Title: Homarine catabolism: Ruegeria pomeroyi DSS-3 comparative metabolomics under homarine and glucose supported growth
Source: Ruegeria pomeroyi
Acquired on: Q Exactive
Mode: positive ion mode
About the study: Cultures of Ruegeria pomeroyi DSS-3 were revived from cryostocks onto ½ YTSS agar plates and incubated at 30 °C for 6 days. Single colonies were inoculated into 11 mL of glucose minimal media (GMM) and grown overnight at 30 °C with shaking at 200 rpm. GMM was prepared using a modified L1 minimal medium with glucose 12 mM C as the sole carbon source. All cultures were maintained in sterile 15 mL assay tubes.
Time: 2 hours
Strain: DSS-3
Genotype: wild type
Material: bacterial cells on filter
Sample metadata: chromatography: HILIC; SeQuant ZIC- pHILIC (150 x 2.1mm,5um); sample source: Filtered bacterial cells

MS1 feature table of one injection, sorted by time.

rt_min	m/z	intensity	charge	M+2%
11.18	89.0351	3.0e4	-	-
11.18	143.0816	2.6e4	-	-
11.18	236.0732	2.5e4	-	-
11.20	114.0554	6.6e4	-	-
11.20	210.0374	5.3e4	-	-
11.20	132.1021	3.0e4	-	-
11.20	193.1587	2.6e4	-	-
11.20	228.2322	1.9e4	-	-
11.22	144.0657	3.8e4	-	-
11.22	113.0462	3.5e4	-	-
11.22	107.0707	2.6e4	-	-
11.23	686.0990	1.5e5	-	-
11.23	244.0929	1.5e5	-	-
11.23	100.0762	1.4e5	-	-
11.23	217.0822	4.9e4	-	-
11.23	88.1127	3.4e4	-	-
11.25	272.0894	5.2e4	-	-
11.25	112.1124	4.8e4	-	-
11.25	198.1490	4.3e4	-	-
11.25	123.0807	3.7e4	-	-
11.25	256.2636	3.6e4	-	-
11.25	230.2480	2.9e4	-	-
11.26	136.0619	9.8e4	-	-
11.26	383.1119	5.8e4	-	-
11.26	188.0554	4.3e4	-	-
11.26	152.1010	4.3e4	-	-
11.26	138.0662	3.9e4	-	-
11.26	113.1078	3.3e4	-	-
11.26	243.0954	3.2e4	-	-
11.26	116.1074	2.9e4	-	-
11.26	93.0453	2.7e4	-	-
11.28	332.5617	1.4e5	-	-
11.28	75.1005	4.9e4	-	-
11.28	60.0674	4.4e4	-	-
11.28	724.0830	4.2e4	-	-
11.28	85.0418	4.1e4	-	-
11.28	136.0218	3.7e4	-	-
11.28	232.1196	3.7e4	-	-
11.28	115.1234	3.0e4	-	-
11.30	440.1335	5.5e4	-	-
